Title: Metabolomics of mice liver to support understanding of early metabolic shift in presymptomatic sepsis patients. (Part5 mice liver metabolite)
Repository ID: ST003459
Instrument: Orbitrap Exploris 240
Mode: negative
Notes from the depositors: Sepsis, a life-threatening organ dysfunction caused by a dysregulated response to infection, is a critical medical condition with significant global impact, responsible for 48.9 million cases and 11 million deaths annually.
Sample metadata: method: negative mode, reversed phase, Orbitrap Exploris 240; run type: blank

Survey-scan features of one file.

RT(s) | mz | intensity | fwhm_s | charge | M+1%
551 | 672.780 | 3.0e4 | 19 | - | -
551 | 228.897 | 2.9e4 | 6 | - | -
551 | 215.862 | 2.8e4 | 10 | - | -
551 | 667.704 | 2.3e4 | 5 | - | -
552 | 102.934 | 8.8e4 | 12 | - | -
552 | 191.932 | 4.9e4 | 26 | - | -
552 | 619.767 | 4.1e4 | 39 | - | -
552 | 149.004 | 3.2e4 | 27 | - | -
552 | 136.906 | 3.1e4 | 9 | - | -
552 | 426.103 | 3.0e4 | 6 | - | -
552 | 630.764 | 3.0e4 | 7 | - | -
552 | 191.946 | 2.8e4 | 17 | - | -
553 | 406.122 | 4.4e4 | 6 | - | -
553 | 271.228 | 4.2e4 | 6 | - | -
553 | 778.711 | 4.5e4 | 4 | - | -
554 | 556.720 | 3.2e4 | 26 | - | -
554 | 336.846 | 2.8e4 | 26 | - | -
554 | 174.961 | 2.4e4 | 7 | - | -
555 | 699.962 | 8.0e4 | 3 | - | -
555 | 102.933 | 6.3e4 | 3 | - | -
555 | 701.959 | 4.5e4 | 3 | - | -
555 | 216.870 | 3.6e4 | 9 | - | -
555 | 130.984 | 3.3e4 | 14 | - | -
555 | 146.942 | 3.1e4 | 13 | - | -
555 | 340.203 | 2.9e4 | 11 | - | -
555 | 519.778 | 2.8e4 | 9 | - | -
556 | 418.130 | 9.7e4 | 4 | - | -
556 | 520.162 | 8.8e4 | 5 | - | -
556 | 431.107 | 7.9e4 | 4 | - | -
556 | 434.049 | 6.7e4 | 3 | - | -
556 | 470.074 | 5.6e4 | 3 | - | -
556 | 564.060 | 5.3e4 | 3 | - | -
556 | 476.088 | 4.4e4 | 3 | - | -
556 | 178.904 | 3.8e4 | 13 | - | -
556 | 384.874 | 3.5e4 | 11 | - | -
556 | 308.864 | 3.5e4 | 8 | - | -
556 | 256.921 | 3.2e4 | 13 | - | -
556 | 290.890 | 3.1e4 | 5 | - | -
556 | 538.826 | 3.1e4 | 5 | - | -
556 | 644.850 | 2.8e4 | 11 | - | -
556 | 187.889 | 2.7e4 | 10 | - | -
556 | 482.811 | 2.7e4 | 16 | - | -
556 | 444.879 | 2.7e4 | 5 | - | -
557 | 436.046 | 7.7e4 | 3 | - | -
557 | 510.133 | 7.0e4 | 5 | - | -
557 | 402.066 | 6.9e4 | 3 | - | -
557 | 171.947 | 6.1e4 | 9 | - | -
557 | 165.894 | 4.7e4 | 13 | - | -
557 | 86.947 | 4.3e4 | 10 | - | -
557 | 461.179 | 4.2e4 | 3 | - | -
557 | 285.940 | 3.9e4 | 4 | - | -
557 | 447.093 | 3.7e4 | 3 | - | -
557 | 284.878 | 3.5e4 | 5 | - | -
557 | 464.880 | 2.7e4 | 5 | - | -
557 | 335.881 | 2.7e4 | 4 | - | -
557 | 130.940 | 2.4e4 | 7 | - | -
557 | 342.854 | 4.1e4 | 58 | - | -
557 | 451.808 | 3.9e4 | 28 | - | -
557 | 669.749 | 3.8e4 | 35 | - | -
557 | 611.717 | 3.7e4 | 10 | - | -
557 | 417.849 | 3.6e4 | 26 | - | -
557 | 324.908 | 3.3e4 | 9 | - | -
557 | 221.842 | 2.8e4 | 7 | - | -
557 | 365.885 | 2.5e4 | 4 | - | -
558 | 156.895 | 3.6e4 | 37 | - | -
558 | 238.858 | 3.2e4 | 33 | - | -
558 | 189.940 | 3.2e4 | 4 | - | -
558 | 250.145 | 7.0e4 | 4 | - | -
558 | 184.890 | 2.9e4 | 7 | - | -
558 | 493.819 | 2.9e4 | 10 | - | -
558 | 778.712 | 2.8e4 | 6 | - | -
558 | 402.851 | 2.5e4 | 4 | - | -
559 | 219.950 | 8.9e4 | 3 | - | -
559 | 102.957 | 3.2e4 | 7 | - | -
559 | 309.174 | 3.0e4 | 7 | - | -
559 | 550.800 | 2.7e4 | 4 | - | -
559 | 143.914 | 2.5e4 | 7 | - | -
560 | 371.291 | 6.2e4 | 4 | - | -
560 | 158.939 | 4.3e4 | 51 | - | -
560 | 233.890 | 3.6e4 | 6 | - | -
560 | 793.690 | 3.4e4 | 16 | - | -
560 | 678.797 | 3.2e4 | 5 | - | -
560 | 481.793 | 2.9e4 | 12 | - | -
560 | 348.839 | 2.9e4 | 8 | - | -
560 | 462.878 | 9.9e4 | 8 | - | -
560 | 127.942 | 5.6e4 | 22 | - | -
560 | 463.890 | 4.8e4 | 21 | - | -
560 | 452.923 | 4.3e4 | 35 | - | -
560 | 544.819 | 3.3e4 | 9 | - | -
561 | 339.807 | 5.5e4 | 7 | - | -
561 | 738.767 | 4.3e4 | 9 | - | -
561 | 398.887 | 3.9e4 | 7 | - | -
561 | 414.851 | 3.8e4 | 19 | - | -
561 | 179.903 | 3.1e4 | 4 | - | -
561 | 136.984 | 3.0e4 | 8 | - | -
561 | 530.792 | 2.6e4 | 5 | - | -
562 | 206.855 | 5.2e4 | 46 | - | -
562 | 214.926 | 2.8e4 | 9 | - | -
562 | 102.934 | 8.2e4 | 11 | - | -
562 | 384.861 | 7.7e4 | 9 | - | -
562 | 173.876 | 4.1e4 | 14 | - | -
562 | 327.906 | 3.6e4 | 7 | - | -
562 | 292.883 | 3.2e4 | 20 | - | -
562 | 679.705 | 3.0e4 | 9 | - | -
562 | 274.960 | 2.8e4 | 17 | - | -
562 | 181.907 | 2.7e4 | 7 | - | -
562 | 860.677 | 2.6e4 | 5 | - | -
563 | 263.866 | 4.1e4 | 18 | - | -
563 | 160.893 | 4.0e4 | 6 | - | -
563 | 330.899 | 3.5e4 | 19 | - | -
563 | 591.762 | 2.9e4 | 5 | - | -
563 | 214.880 | 2.7e4 | 5 | - | -
563 | 598.779 | 2.5e4 | 7 | - | -
564 | 672.780 | 3.4e4 | 5 | - | -
564 | 318.872 | 2.9e4 | 8 | - | -
564 | 654.806 | 4.3e4 | 7 | - | -
564 | 174.952 | 3.6e4 | 40 | - | -
564 | 182.902 | 3.5e4 | 13 | - | -
564 | 225.890 | 3.3e4 | 16 | - | -
564 | 195.855 | 2.4e4 | 4 | - | -
565 | 361.167 | 7.9e4 | 3 | - | -
565 | 378.157 | 7.4e4 | 3 | - | -
565 | 288.936 | 3.9e4 | 42 | - | -
565 | 251.938 | 3.7e4 | 20 | - | -
565 | 794.084 | 3.6e4 | 3 | - | -
565 | 308.864 | 3.6e4 | 4 | - | -
565 | 146.942 | 3.4e4 | 17 | - | -
565 | 218.952 | 3.1e4 | 6 | - | -
565 | 114.949 | 2.7e4 | 6 | - | -
566 | 410.162 | 9.1e4 | 7 | - | -
566 | 607.090 | 6.7e4 | 8 | - | -
566 | 529.147 | 4.4e4 | 6 | - | -
566 | 355.849 | 4.1e4 | 11 | - | -
566 | 116.907 | 3.2e4 | 5 | - | -
566 | 405.849 | 2.8e4 | 7 | - | -
566 | 492.195 | 9.8e4 | 10 | - | -
566 | 397.139 | 3.9e4 | 7 | - | -
566 | 221.842 | 3.9e4 | 15 | - | -
566 | 502.134 | 3.8e4 | 5 | - | -
566 | 556.720 | 3.7e4 | 62 | - | -
566 | 131.935 | 3.4e4 | 4 | - | -
566 | 186.853 | 3.2e4 | 9 | - | -
566 | 407.879 | 3.1e4 | 8 | - | -
566 | 464.164 | 3.1e4 | 7 | - | -
566 | 244.884 | 2.9e4 | 6 | - | -
566 | 690.748 | 2.9e4 | 12 | - | -
566 | 466.795 | 2.9e4 | 9 | - | -
567 | 675.078 | 7.1e4 | 7 | - | -
567 | 494.192 | 4.6e4 | 7 | - | -
567 | 305.870 | 4.3e4 | 94 | - | -
567 | 223.951 | 4.1e4 | 33 | - | -
567 | 451.808 | 3.2e4 | 7 | - | -
567 | 495.792 | 3.0e4 | 7 | - | -
567 | 142.929 | 3.0e4 | 3 | - | -
567 | 236.920 | 3.0e4 | 10 | - | -
567 | 512.118 | 2.7e4 | 3 | - | -
567 | 120.908 | 2.7e4 | 5 | - | -
568 | 289.895 | 5.7e4 | 89 | - | -
568 | 502.224 | 5.5e4 | 10 | - | -
568 | 464.803 | 3.7e4 | 51 | - | -
568 | 248.922 | 3.7e4 | 32 | - | -
568 | 314.848 | 3.2e4 | 9 | - | -
568 | 517.779 | 2.9e4 | 15 | - | -
568 | 148.939 | 2.5e4 | 3 | - | -
568 | 602.764 | 2.5e4 | 3 | - | -
568 | 189.940 | 3.7e4 | 5 | - | -
568 | 162.933 | 3.4e4 | 14 | - | -
568 | 117.000 | 3.2e4 | 11 | - | -
568 | 284.878 | 3.2e4 | 8 | - | -
569 | 557.871 | 4.4e4 | 7 | - | -
569 | 157.863 | 3.5e4 | 10 | - | -
569 | 507.876 | 3.2e4 | 27 | - | -
569 | 218.868 | 3.0e4 | 9 | - | -
570 | 159.887 | 3.7e4 | 21 | - | -
570 | 617.046 | 3.5e4 | 6 | - | -
570 | 294.880 | 3.3e4 | 14 | - | -
570 | 474.781 | 4.5e4 | 22 | - | -
570 | 176.949 | 4.4e4 | 43 | - | -
570 | 404.955 | 3.7e4 | 5 | - | -
570 | 147.939 | 3.5e4 | 26 | - | -
570 | 215.862 | 3.3e4 | 25 | - | -
570 | 274.960 | 3.3e4 | 7 | - | -
570 | 159.008 | 3.2e4 | 6 | - | -
570 | 181.907 | 3.2e4 | 10 | - | -
570 | 336.846 | 3.2e4 | 24 | - | -
570 | 191.937 | 2.9e4 | 5 | - | -
570 | 290.890 | 2.9e4 | 5 | - | -
570 | 228.897 | 2.9e4 | 8 | - | -
570 | 342.825 | 2.8e4 | 6 | - | -
571 | 119.033 | 2.7e4 | 3 | - | -
571 | 126.905 | 2.5e4 | 3 | - | -
572 | 669.749 | 2.9e4 | 13 | - | -
572 | 191.932 | 5.0e4 | 26 | - | -
572 | 203.074 | 4.2e4 | 4 | - | -
572 | 384.874 | 4.0e4 | 16 | - | -
572 | 519.778 | 3.7e4 | 20 | - | -
572 | 155.897 | 3.7e4 | 7 | - | -
572 | 251.915 | 2.8e4 | 6 | - | -
572 | 602.765 | 2.5e4 | 5 | - | -
573 | 666.060 | 6.1e4 | 12 | 1 | 45
573 | 610.810 | 5.7e4 | 151 | - | -
573 | 778.711 | 3.4e4 | 14 | - | -
573 | 617.768 | 3.0e4 | 7 | - | -
574 | 216.870 | 3.8e4 | 8 | - | -
574 | 172.894 | 3.6e4 | 24 | - | -
574 | 187.098 | 2.8e4 | 5 | - | -
574 | 494.816 | 2.7e4 | 6 | - | -
574 | 266.896 | 4.0e4 | 91 | - | -
574 | 417.850 | 3.3e4 | 22 | - | -
575 | 661.384 | 9.7e4 | 4 | - | -
575 | 102.933 | 8.0e4 | 7 | - | -
575 | 205.014 | 6.2e4 | 39 | - | -
575 | 390.872 | 4.1e4 | 65 | - | -
575 | 679.705 | 3.6e4 | 15 | - | -
575 | 136.906 | 3.4e4 | 31 | - | -
575 | 227.887 | 2.8e4 | 12 | - | -
575 | 641.776 | 2.4e4 | 5 | - | -
576 | 544.819 | 3.9e4 | 12 | - | -
576 | 672.780 | 3.7e4 | 10 | - | -
576 | 308.863 | 3.6e4 | 8 | - | -
576 | 259.872 | 3.3e4 | 12 | - | -
576 | 309.174 | 3.2e4 | 14 | - | -
576 | 483.792 | 2.9e4 | 8 | - | -
576 | 200.859 | 7.7e4 | 6 | - | -
576 | 201.867 | 4.6e4 | 20 | - | -
576 | 285.853 | 4.0e4 | 41 | - | -
576 | 454.135 | 3.6e4 | 4 | - | -
576 | 142.929 | 2.9e4 | 7 | - | -
576 | 86.947 | 2.8e4 | 6 | - | -
576 | 222.841 | 2.8e4 | 5 | - | -
576 | 130.940 | 2.7e4 | 16 | - | -
577 | 705.410 | 6.5e4 | 4 | - | -
577 | 330.899 | 3.4e4 | 7 | - | -
577 | 579.813 | 2.8e4 | 10 | - | -
577 | 244.884 | 2.6e4 | 7 | - | -
578 | 175.962 | 6.9e4 | 19 | - | -
578 | 394.817 | 4.1e4 | 10 | - | -
578 | 749.437 | 4.0e4 | 4 | - | -
578 | 231.871 | 4.0e4 | 26 | - | -
578 | 464.163 | 3.2e4 | 5 | - | -
578 | 321.872 | 2.9e4 | 9 | - | -
578 | 493.819 | 2.7e4 | 5 | - | -
578 | 236.920 | 2.7e4 | 10 | - | -
578 | 500.784 | 3.4e4 | 10 | - | -
578 | 535.807 | 2.6e4 | 10 | - | -
579 | 238.858 | 3.6e4 | 18 | - | -
579 | 594.838 | 3.1e4 | 11 | - | -
579 | 276.896 | 2.7e4 | 6 | - | -
579 | 766.694 | 2.7e4 | 10 | - | -
580 | 462.878 | 7.9e4 | 28 | - | -
580 | 325.907 | 3.9e4 | 30 | - | -
580 | 582.881 | 3.6e4 | 12 | - | -
580 | 233.890 | 3.6e4 | 46 | - | -
580 | 166.994 | 3.1e4 | 8 | - | -
580 | 350.858 | 2.9e4 | 5 | - | -
580 | 214.880 | 2.7e4 | 11 | - | -
580 | 451.808 | 3.5e4 | 30 | - | -
580 | 468.817 | 3.5e4 | 7 | - | -
580 | 518.831 | 3.3e4 | 13 | - | -
580 | 330.827 | 3.3e4 | 7 | - | -
580 | 209.929 | 2.6e4 | 11 | - | -
580 | 116.907 | 2.4e4 | 12 | - | -
581 | 619.767 | 4.3e4 | 26 | - | -
581 | 261.881 | 2.9e4 | 5 | - | -
581 | 520.910 | 2.7e4 | 5 | - | -
581 | 466.794 | 2.5e4 | 5 | - | -
582 | 678.797 | 3.1e4 | 11 | - | -
582 | 756.739 | 2.9e4 | 7 | - | -
582 | 186.114 | 2.5e4 | 6 | - | -
582 | 228.896 | 2.5e4 | 3 | - | -
582 | 618.735 | 2.4e4 | 9 | - | -
582 | 332.884 | 2.4e4 | 4 | - | -
583 | 544.818 | 4.6e4 | 17 | - | -
583 | 308.864 | 3.5e4 | 8 | - | -
583 | 119.033 | 3.1e4 | 7 | - | -
583 | 388.890 | 2.7e4 | 17 | - | -
583 | 403.850 | 2.5e4 | 8 | - | -
583 | 385.163 | 2.3e4 | 7 | - | -
583 | 102.934 | 7.4e4 | 9 | - | -
583 | 306.908 | 3.8e4 | 16 | - | -
584 | 290.890 | 4.0e4 | 11 | - | -
584 | 149.004 | 3.8e4 | 29 | - | -
584 | 793.691 | 3.7e4 | 33 | - | -
584 | 541.824 | 3.4e4 | 7 | - | -
584 | 328.891 | 3.3e4 | 9 | - | -
584 | 314.848 | 3.1e4 | 8 | - | -
584 | 790.696 | 2.7e4 | 7 | - | -
585 | 604.792 | 4.2e4 | 62 | - | -
585 | 496.790 | 4.2e4 | 90 | - | -
585 | 100.953 | 2.9e4 | 25 | - | -
585 | 344.864 | 2.8e4 | 8 | - | -
585 | 100.905 | 2.5e4 | 9 | - | -
585 | 343.893 | 4.0e4 | 20 | - | -
585 | 263.866 | 3.6e4 | 12 | - | -
585 | 384.874 | 3.3e4 | 4 | - | -
585 | 186.853 | 3.3e4 | 17 | - | -
585 | 611.717 | 3.1e4 | 17 | - | -
585 | 202.929 | 3.0e4 | 5 | - | -
586 | 738.767 | 4.8e4 | 34 | - | -
586 | 309.857 | 4.1e4 | 29 | - | -
587 | 293.178 | 3.3e4 | 5 | - | -
587 | 173.876 | 2.8e4 | 18 | - | -
587 | 522.776 | 2.6e4 | 7 | - | -
587 | 84.991 | 3.1e4 | 3 | - | -
587 | 498.850 | 3.1e4 | 6 | - | -
587 | 744.784 | 3.1e4 | 7 | - | -
587 | 236.879 | 2.5e4 | 5 | - | -
588 | 778.711 | 4.0e4 | 11 | - | -
588 | 246.908 | 3.3e4 | 26 | - | -
588 | 256.921 | 3.1e4 | 12 | - | -
588 | 319.890 | 2.8e4 | 14 | - | -
589 | 624.755 | 4.0e4 | 68 | - | -
589 | 152.978 | 3.0e4 | 14 | - | -
589 | 114.949 | 2.5e4 | 9 | - | -
589 | 228.897 | 2.5e4 | 5 | - | -
589 | 236.920 | 2.4e4 | 4 | - | -
589 | 219.951 | 9.5e4 | 17 | - | -
589 | 251.914 | 4.0e4 | 5 | - | -
589 | 132.923 | 3.3e4 | 17 | - | -
589 | 690.750 | 3.0e4 | 9 | - | -
589 | 262.858 | 2.9e4 | 7 | - | -
589 | 477.779 | 2.8e4 | 6 | - | -
589 | 520.910 | 2.7e4 | 4 | - | -
590 | 278.890 | 4.8e4 | 82 | - | -
590 | 617.768 | 3.3e4 | 25 | - | -
590 | 426.103 | 3.0e4 | 10 | - | -
590 | 306.859 | 2.5e4 | 4 | - | -
591 | 539.825 | 3.2e4 | 30 | - | -
591 | 363.882 | 3.1e4 | 6 | - | -
591 | 187.873 | 3.0e4 | 6 | - | -
591 | 204.974 | 2.9e4 | 11 | - | -
591 | 348.839 | 2.8e4 | 9 | - | -
591 | 624.707 | 4.1e4 | 25 | - | -
591 | 582.881 | 3.8e4 | 18 | - | -
591 | 672.781 | 3.5e4 | 17 | - | -
591 | 402.851 | 2.8e4 | 7 | - | -
591 | 488.779 | 2.3e4 | 9 | - | -
592 | 187.889 | 4.5e4 | 16 | - | -
592 | 186.934 | 3.8e4 | 47 | - | -
592 | 159.887 | 3.2e4 | 20 | - | -
593 | 102.934 | 7.6e4 | 10 | - | -
593 | 157.863 | 4.8e4 | 20 | - | -
593 | 121.923 | 4.5e4 | 74 | - | -
593 | 290.890 | 3.9e4 | 38 | - | -
593 | 414.851 | 3.5e4 | 17 | - | -
593 | 519.778 | 3.4e4 | 7 | - | -
593 | 327.906 | 3.1e4 | 7 | - | -
593 | 225.890 | 2.8e4 | 5 | - | -
593 | 482.811 | 2.7e4 | 9 | - | -
594 | 318.798 | 4.0e4 | 43 | - | -
594 | 294.880 | 3.7e4 | 30 | - | -
594 | 178.904 | 3.6e4 | 24 | - | -
594 | 330.827 | 3.0e4 | 13 | - | -
595 | 766.540 | 4.0e4 | 15 | - | -
595 | 325.907 | 3.6e4 | 13 | - | -
595 | 221.843 | 3.4e4 | 14 | - | -
595 | 147.942 | 2.7e4 | 3 | - | -
595 | 466.797 | 2.4e4 | 11 | - | -
595 | 130.984 | 3.9e4 | 55 | - | -
595 | 493.819 | 2.7e4 | 14 | - | -
595 | 187.936 | 2.7e4 | 3 | - | -
595 | 497.813 | 2.4e4 | 4 | - | -
596 | 131.944 | 4.0e4 | 9 | - | -
596 | 165.894 | 4.0e4 | 30 | - | -
596 | 426.829 | 3.6e4 | 39 | - | -
596 | 330.899 | 3.4e4 | 24 | - | -
596 | 527.807 | 3.1e4 | 7 | - | -
596 | 176.875 | 3.0e4 | 7 | - | -
597 | 212.911 | 9.8e4 | 5 | - | -
597 | 102.934 | 8.2e4 | 5 | - | -
597 | 292.883 | 3.5e4 | 14 | - | -
597 | 248.922 | 3.5e4 | 7 | - | -
597 | 235.827 | 3.4e4 | 6 | - | -
597 | 464.164 | 3.4e4 | 18 | - | -
597 | 174.952 | 3.1e4 | 7 | - | -
597 | 355.849 | 3.9e4 | 19 | - | -
597 | 407.879 | 3.4e4 | 27 | - | -
597 | 523.813 | 2.8e4 | 7 | - | -
597 | 481.793 | 2.8e4 | 4 | - | -
597 | 766.697 | 2.7e4 | 4 | - | -
597 | 335.881 | 2.7e4 | 3 | - | -
598 | 594.838 | 3.7e4 | 18 | - | -
598 | 214.880 | 3.6e4 | 17 | - | -
599 | 104.929 | 4.7e4 | 132 | - | -
599 | 199.894 | 3.4e4 | 5 | - | -
599 | 293.179 | 3.4e4 | 30 | - | -
599 | 308.863 | 4.7e4 | 36 | - | -
599 | 124.891 | 4.1e4 | 47 | - | -
599 | 155.897 | 3.7e4 | 17 | - | -
599 | 231.871 | 3.2e4 | 4 | - | -
599 | 344.864 | 3.0e4 | 21 | - | -
599 | 365.884 | 2.9e4 | 7 | - | -
599 | 238.859 | 2.6e4 | 3 | - | -
600 | 550.800 | 3.1e4 | 13 | - | -
600 | 159.947 | 3.1e4 | 9 | - | -
601 | 142.929 | 3.9e4 | 19 | - | -
601 | 236.879 | 3.2e4 | 11 | - | -
601 | 561.866 | 2.9e4 | 18 | - | -
601 | 475.175 | 5.8e4 | 6 | - | -
601 | 485.131 | 4.7e4 | 6 | - | -
